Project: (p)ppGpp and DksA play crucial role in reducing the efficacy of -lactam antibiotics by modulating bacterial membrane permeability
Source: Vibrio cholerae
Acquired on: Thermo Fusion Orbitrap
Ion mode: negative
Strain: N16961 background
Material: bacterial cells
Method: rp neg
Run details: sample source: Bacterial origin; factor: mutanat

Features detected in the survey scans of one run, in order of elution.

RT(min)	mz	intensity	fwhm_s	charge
3.71	228.9635	3.0e3	19	-
3.71	113.0005	2.6e3	18	-
3.74	376.0666	2.4e4	7	-
3.74	259.8163	2.3e4	81	-
3.74	288.9368	4.4e3	12	-
3.74	295.9055	3.4e3	12	-
3.74	161.8756	3.4e3	25	-
3.77	115.0399	3.2e4	18	-
3.77	191.9462	3.0e4	147	-
3.77	127.0399	2.9e4	7	-
3.77	289.9733	2.0e4	7	-
3.77	164.8360	1.8e4	65	-
3.77	387.1888	1.5e4	7	-
3.77	310.9312	1.5e4	51	-
3.77	91.0142	1.4e4	12	-
3.77	170.8332	1.3e4	30	-
3.77	230.0671	1.2e4	7	-
3.77	551.5843	1.2e4	11	-
3.77	536.1194	1.1e4	7	-
3.77	191.8550	1.0e4	69	-
3.77	175.9686	9.3e3	126	-
3.77	700.0779	8.2e3	37	-
3.77	546.6086	7.7e3	7	-
3.77	99.0450	7.6e3	117	-
3.77	168.8361	7.3e3	30	-
3.77	238.1086	5.6e3	16	-
3.77	148.9496	5.3e3	37	-
3.77	73.0293	4.0e3	39	-
3.77	229.0119	3.9e3	42	-
3.77	147.9700	3.1e3	18	-
3.77	169.0869	2.9e3	16	-
3.80	265.9509	1.3e4	55	-
3.80	130.9835	9.3e3	74	-
3.80	201.1245	9.1e3	7	-
3.80	172.8678	6.9e3	53	-
3.80	172.8301	6.2e3	16	-
3.80	94.9249	5.4e3	37	-
3.80	178.0873	5.4e3	14	-
3.80	243.9563	5.3e3	58	-
3.80	255.9220	4.7e3	67	-
